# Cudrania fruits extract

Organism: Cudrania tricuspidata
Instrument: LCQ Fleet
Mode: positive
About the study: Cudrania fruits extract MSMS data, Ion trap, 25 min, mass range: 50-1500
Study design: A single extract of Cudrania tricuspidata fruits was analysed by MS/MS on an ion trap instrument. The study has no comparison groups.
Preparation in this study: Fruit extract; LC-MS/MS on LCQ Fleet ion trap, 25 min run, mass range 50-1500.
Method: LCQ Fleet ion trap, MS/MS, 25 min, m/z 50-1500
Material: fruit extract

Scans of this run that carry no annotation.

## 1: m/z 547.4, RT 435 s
529.4 933; 511.4 417; 499.3 999; 493.3 173; 481.4 577; 469.4 588; 457.3 905; 451.3 259; 427.3 67; 415.4 72

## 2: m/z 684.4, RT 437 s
429.3 999; 358.9 513; 355.2 196; 342.9 22; 341.1 102; 325.1 50; 299.0 20; 285.1 17; 269.1 30; 238.9 11

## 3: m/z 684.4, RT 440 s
445.3 21; 429.2 999; 358.9 485; 355.3 192; 342.5 14; 341.1 88; 325.2 51; 299.0 20; 285.1 28; 269.1 30

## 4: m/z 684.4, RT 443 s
445.4 17; 429.3 999; 358.9 510; 355.2 187; 342.8 19; 341.1 99; 325.1 49; 298.9 13; 285.1 19; 269.1 34

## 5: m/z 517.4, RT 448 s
499.4 999; 481.4 359; 469.3 165; 451.4 35; 427.3 125; 415.3 25; 409.3 21; 397.3 39; 379.4 12

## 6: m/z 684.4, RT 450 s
445.2 23; 429.2 999; 358.9 496; 355.2 227; 343.0 19; 341.1 108; 325.1 57; 298.9 18; 285.1 24; 269.1 32

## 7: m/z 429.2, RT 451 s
359.0 999; 358.4 190; 343.1 32; 341.2 191

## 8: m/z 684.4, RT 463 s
445.1 16; 429.3 999; 358.9 525; 355.2 209; 342.9 25; 341.2 103; 325.2 57; 298.9 20; 285.0 25; 269.1 33

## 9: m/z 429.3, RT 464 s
359.1 999; 358.5 303; 343.1 22; 341.2 234

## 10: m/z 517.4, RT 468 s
499.4 999; 481.3 334; 469.4 659; 451.4 250; 427.3 170; 409.3 48; 397.3 44; 385.4 11

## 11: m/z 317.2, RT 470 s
300.2 59; 299.2 329; 289.2 118; 271.2 118; 261.2 59; 255.0 52; 195.1 87; 184.1 77; 183.0 999; 160.9 45

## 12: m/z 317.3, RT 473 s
300.2 62; 299.1 353; 289.2 116; 271.1 121; 261.2 83; 255.1 37; 195.1 93; 184.0 77; 182.9 999; 161.0 52

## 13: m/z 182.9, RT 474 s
183.0 200; 168.0 999; 154.9 201; 151.0 67; 136.9 68; 126.9 72; 110.9 95; 99.0 107; 84.8 106; 70.9 36

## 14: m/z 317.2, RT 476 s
300.1 60; 299.1 313; 289.1 112; 271.2 102; 261.2 58; 227.2 40; 195.1 71; 184.0 90; 183.0 999; 161.0 45

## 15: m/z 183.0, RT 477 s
183.0 234; 168.0 999; 154.9 146; 151.0 115; 137.0 119; 127.0 36; 123.1 41; 110.9 83; 98.9 81; 85.0 40

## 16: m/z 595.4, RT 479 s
463.3 999; 449.3 80; 433.3 61; 301.2 237; 287.1 297

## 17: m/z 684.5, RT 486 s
445.1 20; 429.3 999; 359.0 408; 358.4 79; 355.2 203; 342.9 27; 341.1 99; 325.2 58; 285.0 19; 269.1 35

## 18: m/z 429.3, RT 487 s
359.0 999; 358.4 152; 343.1 26; 341.2 210

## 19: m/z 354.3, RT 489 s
319.1 999; 301.2 381; 266.2 15; 249.1 122; 248.3 22; 231.1 404; 197.2 10; 127.0 46; 104.9 23

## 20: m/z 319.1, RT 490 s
301.2 867; 283.3 52; 231.0 999; 212.9 12; 126.9 508; 108.9 11

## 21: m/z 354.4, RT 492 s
319.1 999; 301.1 379; 285.1 31; 266.2 18; 249.1 305; 231.0 403; 197.1 12; 126.9 34; 104.9 21

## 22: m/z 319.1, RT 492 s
301.2 999; 283.1 31; 231.0 890; 126.9 497; 108.9 26

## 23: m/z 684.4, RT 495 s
445.2 14; 429.2 999; 358.9 504; 355.3 181; 342.9 32; 341.1 103; 325.1 60; 298.9 19; 285.1 21; 269.1 33

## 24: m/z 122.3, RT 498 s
122.7 46; 122.0 85; 110.5 999; 107.2 14; 104.9 22; 104.0 102; 101.9 845; 89.9 20; 80.8 96; 79.0 16

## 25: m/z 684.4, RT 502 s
445.3 25; 429.2 999; 358.9 473; 355.2 198; 343.1 20; 341.1 83; 325.2 60; 298.9 17; 285.2 29; 269.1 26

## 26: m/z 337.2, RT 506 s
322.3 163; 319.2 665; 309.2 311; 308.2 96; 295.2 560; 291.3 31; 283.1 999; 281.2 62; 271.2 25; 267.2 122

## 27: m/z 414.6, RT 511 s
356.4 22; 355.4 660; 346.4 35; 345.3 999; 315.3 112; 268.4 78; 251.2 96; 250.3 83; 209.2 61; 204.1 41

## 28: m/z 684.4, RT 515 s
445.3 21; 429.2 999; 358.9 517; 355.2 216; 342.9 23; 341.2 107; 325.1 44; 298.9 16; 285.1 21; 269.0 26

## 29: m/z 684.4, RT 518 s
445.3 21; 429.3 999; 359.0 437; 358.4 72; 355.3 211; 343.0 28; 341.2 97; 325.1 57; 285.1 27; 269.0 34

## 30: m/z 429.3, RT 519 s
358.9 999; 358.3 126; 343.1 17; 341.2 177

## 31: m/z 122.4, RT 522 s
122.1 71; 119.4 16; 110.8 929; 110.1 252; 104.9 20; 104.0 47; 101.9 999; 80.9 70

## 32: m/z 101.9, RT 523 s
101.9 49; 99.2 506; 90.3 999; 81.4 36

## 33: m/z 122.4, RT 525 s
122.0 78; 119.0 24; 110.6 923; 109.9 171; 105.0 30; 103.9 44; 101.8 999; 93.9 11; 89.9 18; 80.8 84

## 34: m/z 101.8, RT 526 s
101.6 16; 99.1 574; 90.3 999; 81.4 34

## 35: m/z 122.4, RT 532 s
122.1 91; 119.5 19; 110.7 881; 110.0 191; 104.9 21; 104.0 32; 101.9 999; 89.9 11; 80.8 76; 78.9 10

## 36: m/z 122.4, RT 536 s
122.1 94; 119.4 19; 110.8 849; 110.1 345; 104.9 18; 104.0 34; 101.9 999; 80.8 72; 78.8 10

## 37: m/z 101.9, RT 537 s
101.9 25; 99.2 499; 90.4 999; 81.4 16

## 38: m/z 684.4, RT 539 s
445.3 16; 429.3 999; 358.8 491; 355.2 221; 343.0 20; 341.1 90; 325.2 50; 299.0 20; 285.1 22; 269.1 35

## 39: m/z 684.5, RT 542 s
445.3 19; 429.2 999; 358.9 445; 358.3 46; 355.2 207; 341.1 92; 325.2 50; 298.9 17; 285.0 23; 269.1 32

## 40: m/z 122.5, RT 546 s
122.2 73; 119.7 12; 110.8 980; 110.0 236; 105.0 17; 104.0 27; 101.9 999; 93.8 11; 80.8 52

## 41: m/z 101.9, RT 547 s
101.8 13; 99.2 447; 90.3 999; 81.4 21

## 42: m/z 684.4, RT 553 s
445.3 28; 429.2 999; 359.0 401; 358.4 85; 355.3 211; 343.0 26; 341.1 94; 325.2 49; 285.2 27; 269.1 39

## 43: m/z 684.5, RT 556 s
445.2 20; 429.2 999; 358.9 485; 355.2 189; 342.9 27; 341.2 112; 325.1 58; 299.1 19; 285.1 31; 269.1 32

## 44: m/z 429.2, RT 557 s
358.9 999; 358.3 126; 343.1 30; 341.2 196

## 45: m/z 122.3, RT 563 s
122.0 224; 110.8 945; 110.1 285; 104.9 71; 104.0 113; 101.9 999; 93.9 26; 89.9 28; 80.7 247; 78.9 26

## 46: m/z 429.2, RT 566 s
358.9 999; 358.3 119; 343.2 18; 341.2 177

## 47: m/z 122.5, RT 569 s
122.1 58; 119.5 23; 111.8 11; 110.7 999; 109.9 119; 104.9 13; 104.0 29; 101.9 970; 80.8 40

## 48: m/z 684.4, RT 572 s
445.3 21; 429.2 999; 359.1 359; 358.4 109; 355.3 216; 342.9 23; 341.1 97; 325.1 48; 298.9 20; 269.1 25

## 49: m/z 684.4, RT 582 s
445.3 19; 429.2 999; 358.9 486; 355.2 210; 343.2 14; 341.2 104; 325.1 54; 298.9 17; 285.0 18; 269.1 21

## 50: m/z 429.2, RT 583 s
359.0 999; 358.3 132; 343.1 26; 341.2 191

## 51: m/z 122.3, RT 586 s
122.1 121; 119.1 15; 110.6 999; 109.9 116; 104.9 23; 103.9 61; 101.8 993; 89.9 15; 80.8 108; 78.9 19

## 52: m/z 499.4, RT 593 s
482.5 32; 481.3 999; 464.4 41; 463.4 255; 445.4 95; 403.3 147; 380.4 47; 379.3 560; 350.3 27; 349.2 196

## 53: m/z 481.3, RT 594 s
463.5 908; 445.3 190; 433.4 194; 421.5 14; 404.3 20; 403.3 999; 377.3 11; 361.3 32; 349.3 538; 337.2 25

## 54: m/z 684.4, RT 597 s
445.3 25; 429.2 999; 358.9 491; 355.2 213; 343.0 26; 341.1 108; 325.2 53; 299.0 17; 285.1 31; 269.1 34

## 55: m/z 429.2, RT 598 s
358.9 999; 358.3 116; 343.2 35; 341.2 176

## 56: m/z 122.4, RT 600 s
122.2 72; 119.7 13; 110.7 999; 110.1 177; 109.2 28; 105.0 16; 103.9 31; 101.9 993; 80.8 40

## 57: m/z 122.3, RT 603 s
122.1 75; 119.6 13; 110.5 999; 104.9 42; 103.9 52; 101.9 687; 94.0 13; 90.0 19; 80.8 140; 78.9 17

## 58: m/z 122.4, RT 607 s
122.2 91; 119.5 26; 110.7 882; 110.1 289; 109.1 11; 105.0 23; 104.0 32; 101.8 999; 80.8 79; 78.9 10

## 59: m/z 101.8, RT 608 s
102.0 12; 99.2 622; 90.4 999; 81.4 44

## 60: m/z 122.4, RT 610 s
122.1 79; 119.1 12; 110.6 999; 110.0 204; 104.9 14; 103.9 34; 101.9 940; 89.9 13; 80.8 62

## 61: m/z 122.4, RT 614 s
122.1 59; 119.4 25; 110.7 894; 110.1 227; 104.9 17; 103.9 42; 101.9 999; 80.7 66

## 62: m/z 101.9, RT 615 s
101.9 36; 99.2 535; 90.3 999; 81.4 58

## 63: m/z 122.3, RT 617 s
122.1 105; 110.6 999; 105.0 16; 104.0 60; 101.9 876; 89.7 17; 80.8 130; 78.8 11

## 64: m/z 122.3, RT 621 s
122.0 136; 118.9 13; 110.5 999; 105.0 41; 103.9 97; 101.9 783; 94.9 14; 90.0 23; 80.8 253; 79.0 29

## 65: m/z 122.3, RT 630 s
122.0 122; 119.5 29; 111.8 15; 110.7 999; 104.9 21; 104.0 62; 101.9 778; 93.9 18; 90.0 23; 80.7 174

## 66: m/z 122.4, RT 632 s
122.1 64; 119.1 10; 110.8 931; 110.1 244; 104.9 14; 104.0 25; 101.9 999; 89.9 11; 80.7 53

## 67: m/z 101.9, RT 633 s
102.0 70; 99.2 506; 90.3 999; 81.4 28

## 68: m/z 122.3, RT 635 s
122.1 102; 110.5 999; 104.9 31; 103.9 56; 101.9 741; 90.0 13; 80.8 167; 78.9 13

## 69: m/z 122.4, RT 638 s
122.3 84; 119.1 18; 110.8 928; 110.1 241; 108.8 15; 104.9 21; 104.0 38; 101.9 999; 80.8 68

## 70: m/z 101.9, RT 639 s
101.9 31; 99.3 630; 90.3 999; 81.3 31

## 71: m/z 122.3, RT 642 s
122.0 166; 110.8 895; 110.2 366; 104.9 50; 103.9 70; 102.0 999; 94.0 18; 89.9 35; 80.8 246; 78.8 37

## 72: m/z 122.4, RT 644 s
122.1 88; 119.8 18; 118.9 14; 110.6 956; 110.0 203; 104.9 25; 103.9 31; 101.8 999; 95.0 11; 80.8 86

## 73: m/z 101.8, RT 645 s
101.8 20; 99.2 412; 90.3 999; 81.4 21

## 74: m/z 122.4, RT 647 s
122.2 92; 119.6 24; 110.7 959; 110.0 142; 104.9 20; 104.0 26; 101.9 999; 80.8 60

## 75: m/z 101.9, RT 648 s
101.9 21; 99.1 413; 90.4 999; 81.4 25

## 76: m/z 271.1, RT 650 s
271.1 766; 253.1 139; 247.1 99; 243.1 67; 229.2 317; 225.0 114; 203.1 89; 154.0 73; 153.0 999; 145.0 87

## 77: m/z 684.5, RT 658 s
445.2 16; 429.2 999; 358.9 469; 355.2 220; 343.1 15; 341.2 98; 325.1 60; 299.0 23; 285.1 25; 269.1 27

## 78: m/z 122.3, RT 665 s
122.1 115; 119.5 14; 110.8 987; 110.2 331; 104.9 25; 103.9 43; 101.9 999; 80.8 170

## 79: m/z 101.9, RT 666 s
99.2 452; 90.3 999; 88.9 13; 81.3 48

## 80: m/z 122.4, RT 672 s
122.2 107; 119.6 16; 118.9 10; 110.8 771; 110.1 317; 104.8 17; 103.9 31; 101.9 999; 80.8 85

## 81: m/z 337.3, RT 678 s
322.2 162; 320.3 141; 319.2 680; 309.2 355; 308.2 85; 296.2 110; 295.1 587; 284.2 163; 283.1 999; 267.1 113

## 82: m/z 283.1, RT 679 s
283.1 291; 266.0 89; 265.2 73; 256.2 107; 255.2 633; 198.8 106; 183.0 80; 164.9 999; 121.0 94; 118.9 91

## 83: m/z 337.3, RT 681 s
322.2 168; 320.3 152; 319.2 717; 309.2 285; 308.2 105; 296.3 114; 295.1 599; 284.1 176; 283.1 999; 267.2 114

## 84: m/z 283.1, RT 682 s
283.2 625; 265.2 155; 256.2 262; 255.1 999; 227.1 201; 199.1 155; 183.1 228; 165.9 133; 165.0 845; 121.0 300

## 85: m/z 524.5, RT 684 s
466.4 166; 465.4 999; 377.4 35; 365.4 14; 364.4 58; 363.3 505; 307.1 39; 295.2 30

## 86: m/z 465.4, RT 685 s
407.4 116; 393.4 14; 365.3 114; 364.4 114; 363.3 999; 351.3 38; 310.2 14; 309.3 223; 307.2 80; 295.2 83

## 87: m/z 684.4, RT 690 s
445.3 22; 429.3 999; 358.9 493; 355.2 199; 342.9 31; 341.2 96; 325.1 51; 299.0 12; 285.1 20; 269.1 32

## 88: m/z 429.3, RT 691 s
359.0 999; 358.3 164; 343.1 23; 341.1 190

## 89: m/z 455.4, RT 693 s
437.4 155; 420.3 141; 419.3 555; 395.4 57; 384.3 189; 377.3 68; 366.3 209; 365.2 999; 311.2 74; 213.1 50

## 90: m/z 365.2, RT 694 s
350.3 73; 348.3 148; 347.2 999; 337.2 76; 323.3 157; 319.2 82; 311.1 141; 305.3 60; 213.1 792; 186.9 126

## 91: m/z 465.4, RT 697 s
447.3 252; 409.4 48; 407.5 293; 389.4 96; 365.4 427; 363.4 102; 351.3 532; 347.2 641; 339.3 41; 309.3 999

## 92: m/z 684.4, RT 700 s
445.3 23; 429.3 999; 358.9 476; 355.3 206; 341.2 102; 325.1 52; 299.0 18; 285.0 17; 269.1 26; 221.2 14

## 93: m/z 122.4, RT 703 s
122.2 91; 119.5 19; 110.7 999; 109.9 140; 105.0 20; 103.9 31; 101.8 900; 90.0 11; 80.8 81

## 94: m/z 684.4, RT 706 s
445.3 18; 429.2 999; 359.0 423; 355.3 174; 343.0 27; 341.1 113; 325.2 44; 299.0 23; 285.1 24; 269.1 36

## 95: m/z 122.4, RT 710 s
122.1 84; 110.6 953; 109.9 174; 105.0 12; 103.9 23; 101.8 999; 80.8 107

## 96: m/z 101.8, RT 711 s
101.8 20; 99.3 436; 98.6 49; 90.3 999; 81.3 15

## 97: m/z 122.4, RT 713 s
122.2 98; 119.2 11; 110.6 976; 110.0 156; 105.0 19; 103.9 24; 101.9 999; 80.8 72

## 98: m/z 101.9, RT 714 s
101.9 29; 99.2 434; 90.3 999; 81.3 25

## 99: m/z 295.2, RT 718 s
277.3 310; 267.1 999; 249.1 80; 239.2 603; 221.2 41; 211.2 93; 177.0 350; 172.9 207; 149.0 56; 145.0 43

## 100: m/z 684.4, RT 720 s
445.3 16; 429.2 999; 358.9 470; 355.2 211; 343.0 23; 341.1 101; 325.2 45; 299.0 25; 285.1 27; 269.0 35
